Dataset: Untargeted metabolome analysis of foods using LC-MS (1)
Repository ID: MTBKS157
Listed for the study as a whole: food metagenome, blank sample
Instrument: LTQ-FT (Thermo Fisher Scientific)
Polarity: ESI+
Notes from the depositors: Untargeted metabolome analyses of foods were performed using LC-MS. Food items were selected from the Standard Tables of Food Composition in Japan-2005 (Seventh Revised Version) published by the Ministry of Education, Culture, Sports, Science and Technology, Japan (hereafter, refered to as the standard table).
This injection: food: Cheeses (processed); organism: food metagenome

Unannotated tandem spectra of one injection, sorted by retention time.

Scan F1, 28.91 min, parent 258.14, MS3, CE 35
{"data": [[82.968, 0.159], [129.016, 0.460], [147.964, 0.020], [212.169, 0.738], [213.306, 0.018], [240.202, 1.000], [241.104, 0.029]]}

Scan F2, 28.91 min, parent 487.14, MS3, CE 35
{"data": [[243.064, 0.151], [245.130, 0.036], [356.050, 0.084], [358.165, 0.037], [374.033, 0.045], [423.108, 0.156], [441.016, 0.059], [451.104, 0.380], [459.233, 0.141], [469.116, 1.000]]}

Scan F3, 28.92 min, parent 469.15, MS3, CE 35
{"data": [[196.954, 0.056], [227.040, 0.019], [243.034, 0.375], [245.226, 0.021], [356.120, 0.203], [423.164, 0.827], [433.162, 0.018], [440.923, 0.361], [441.594, 0.027], [451.151, 1.000]]}

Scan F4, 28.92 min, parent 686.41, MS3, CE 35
{"data": [[288.241, 0.076], [304.270, 0.056], [399.206, 0.048], [417.376, 0.311], [538.362, 0.075], [555.299, 0.197], [573.474, 1.000], [617.406, 0.073], [668.527, 0.134], [669.414, 0.127]]}

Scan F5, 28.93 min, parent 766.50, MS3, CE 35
{"data": [[288.349, 0.037], [528.572, 0.096], [609.532, 0.082], [640.271, 0.056], [653.412, 0.070], [668.528, 1.000], [695.920, 0.013], [738.474, 0.019], [748.468, 0.126]]}

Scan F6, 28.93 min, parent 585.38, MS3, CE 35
{"data": [[228.135, 0.208], [244.076, 0.123], [262.263, 0.302], [358.237, 0.318], [375.239, 0.509], [410.372, 0.149], [438.213, 0.645], [453.225, 0.332], [567.466, 1.000], [568.245, 0.917]]}

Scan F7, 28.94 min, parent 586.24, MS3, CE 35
{"data": [[245.052, 0.148], [358.246, 0.338], [374.131, 0.186], [439.213, 0.269], [453.158, 0.156], [473.159, 0.242], [540.274, 0.142], [558.357, 0.167], [567.447, 0.518], [568.258, 1.000]]}

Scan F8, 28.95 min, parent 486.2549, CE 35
{"data": [[211.102, 0.078], [241.155, 0.172], [258.144, 0.808], [259.074, 0.467], [276.199, 0.348], [321.335, 0.061], [339.293, 0.143], [373.295, 1.000], [468.260, 0.157], [469.243, 0.047]]}

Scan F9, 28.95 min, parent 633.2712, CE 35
{"data": [[260.156, 0.136], [356.186, 0.138], [374.181, 0.195], [423.167, 0.135], [441.126, 0.163], [451.141, 0.181], [469.129, 0.836], [487.166, 1.000], [597.196, 0.128], [615.201, 0.637]]}

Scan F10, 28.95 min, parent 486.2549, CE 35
{"data": [[211.056, 0.112], [241.088, 0.173], [258.151, 0.916], [259.106, 0.744], [276.143, 0.505], [339.231, 0.142], [373.232, 1.000], [374.176, 0.253], [468.303, 0.132], [469.286, 0.092]]}

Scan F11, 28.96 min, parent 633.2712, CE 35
{"data": [[356.112, 0.134], [374.121, 0.185], [451.117, 0.156], [469.148, 0.683], [470.207, 0.429], [487.131, 1.000], [488.140, 0.634], [597.160, 0.111], [615.255, 0.558], [616.245, 0.437]]}

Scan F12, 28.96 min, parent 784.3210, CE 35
{"data": [[417.359, 0.025], [546.519, 0.019], [617.508, 0.026], [653.419, 0.011], [668.454, 0.014], [686.445, 1.000], [766.348, 0.037]]}

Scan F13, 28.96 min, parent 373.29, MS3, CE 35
{"data": [[115.069, 0.011], [198.120, 0.029], [208.891, 0.025], [226.128, 1.000], [244.417, 0.015], [258.393, 0.045], [259.260, 0.010], [276.235, 0.064], [355.351, 0.104], [356.337, 0.428]]}

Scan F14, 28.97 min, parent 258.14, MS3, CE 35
{"data": [[82.939, 0.125], [111.034, 0.016], [129.026, 0.381], [130.090, 0.015], [212.155, 0.860], [223.015, 0.012], [240.123, 1.000]]}

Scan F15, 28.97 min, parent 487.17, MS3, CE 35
{"data": [[227.136, 0.040], [243.101, 0.210], [245.088, 0.074], [356.123, 0.052], [374.236, 0.086], [423.202, 0.196], [440.885, 0.050], [451.116, 0.370], [459.212, 0.111], [469.156, 1.000]]}

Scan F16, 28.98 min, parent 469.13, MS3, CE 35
{"data": [[197.038, 0.041], [225.143, 0.033], [227.305, 0.014], [243.147, 0.313], [245.285, 0.024], [355.989, 0.223], [421.835, 0.011], [423.171, 1.000], [441.090, 0.427], [451.199, 0.898]]}

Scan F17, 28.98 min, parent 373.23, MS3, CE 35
{"data": [[114.894, 0.012], [198.212, 0.052], [226.114, 1.000], [258.072, 0.046], [259.107, 0.031], [276.147, 0.104], [286.145, 0.017], [338.262, 0.014], [355.213, 0.078], [356.264, 0.462]]}

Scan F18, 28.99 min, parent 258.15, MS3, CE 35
{"data": [[82.868, 0.161], [129.020, 0.414], [130.094, 0.012], [148.079, 0.011], [212.064, 0.819], [240.109, 1.000], [241.177, 0.032]]}

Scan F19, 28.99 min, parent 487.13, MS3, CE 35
{"data": [[224.982, 0.036], [243.190, 0.343], [356.009, 0.141], [358.250, 0.078], [374.181, 0.067], [423.170, 0.333], [441.012, 0.064], [451.081, 0.442], [459.267, 0.117], [469.256, 1.000]]}

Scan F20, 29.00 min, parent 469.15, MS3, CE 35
{"data": [[197.196, 0.056], [225.085, 0.042], [243.142, 0.417], [338.168, 0.039], [340.407, 0.016], [356.154, 0.315], [423.133, 0.862], [424.538, 0.033], [441.084, 0.406], [451.208, 1.000]]}

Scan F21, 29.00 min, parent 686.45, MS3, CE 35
{"data": [[288.393, 0.069], [417.400, 0.312], [538.290, 0.057], [555.379, 0.164], [573.384, 1.000], [617.499, 0.067], [651.426, 0.053], [658.512, 0.052], [668.459, 0.085], [669.513, 0.180]]}

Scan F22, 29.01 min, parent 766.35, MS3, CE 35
{"data": [[528.550, 0.028], [625.931, 0.037], [627.274, 0.034], [635.411, 0.019], [640.172, 0.016], [650.390, 0.020], [668.438, 1.000], [713.113, 0.051], [738.712, 0.208]]}

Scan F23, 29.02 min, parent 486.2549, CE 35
{"data": [[211.112, 0.111], [226.136, 0.048], [241.027, 0.169], [258.140, 0.872], [259.077, 0.530], [276.196, 0.425], [321.192, 0.064], [339.279, 0.127], [373.242, 1.000], [468.293, 0.158]]}

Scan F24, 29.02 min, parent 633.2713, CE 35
{"data": [[260.177, 0.126], [356.178, 0.142], [374.200, 0.172], [423.200, 0.154], [441.182, 0.170], [451.106, 0.213], [459.332, 0.123], [469.196, 0.915], [487.158, 1.000], [615.226, 0.615]]}

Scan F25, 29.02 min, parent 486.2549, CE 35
{"data": [[241.080, 0.186], [258.146, 0.960], [259.089, 0.909], [260.161, 0.152], [276.081, 0.501], [339.228, 0.158], [373.227, 1.000], [374.264, 0.374], [468.243, 0.147], [469.258, 0.122]]}

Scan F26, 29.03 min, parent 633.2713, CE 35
{"data": [[260.155, 0.109], [356.112, 0.125], [374.146, 0.165], [451.121, 0.152], [469.143, 0.724], [470.164, 0.314], [487.204, 1.000], [488.146, 0.431], [615.210, 0.563], [616.217, 0.323]]}

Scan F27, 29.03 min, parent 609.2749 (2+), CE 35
{"data": [[346.133, 0.021], [487.029, 0.048], [551.780, 0.100], [552.533, 0.023], [560.535, 1.000], [600.330, 0.034], [601.097, 0.025], [719.325, 0.018], [774.497, 0.055], [991.555, 0.019]]}

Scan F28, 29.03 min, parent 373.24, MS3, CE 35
{"data": [[114.841, 0.018], [198.036, 0.056], [209.073, 0.015], [226.098, 1.000], [258.203, 0.049], [258.954, 0.030], [276.092, 0.090], [355.397, 0.096], [356.301, 0.394]]}

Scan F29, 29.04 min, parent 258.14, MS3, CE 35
{"data": [[82.961, 0.254], [128.979, 0.445], [148.053, 0.030], [212.164, 1.000], [240.159, 0.825], [241.346, 0.051]]}

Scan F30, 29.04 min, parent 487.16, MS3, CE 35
{"data": [[243.156, 0.166], [245.126, 0.057], [356.154, 0.102], [358.069, 0.065], [374.093, 0.072], [423.256, 0.177], [440.906, 0.043], [451.119, 0.395], [459.264, 0.073], [469.152, 1.000]]}
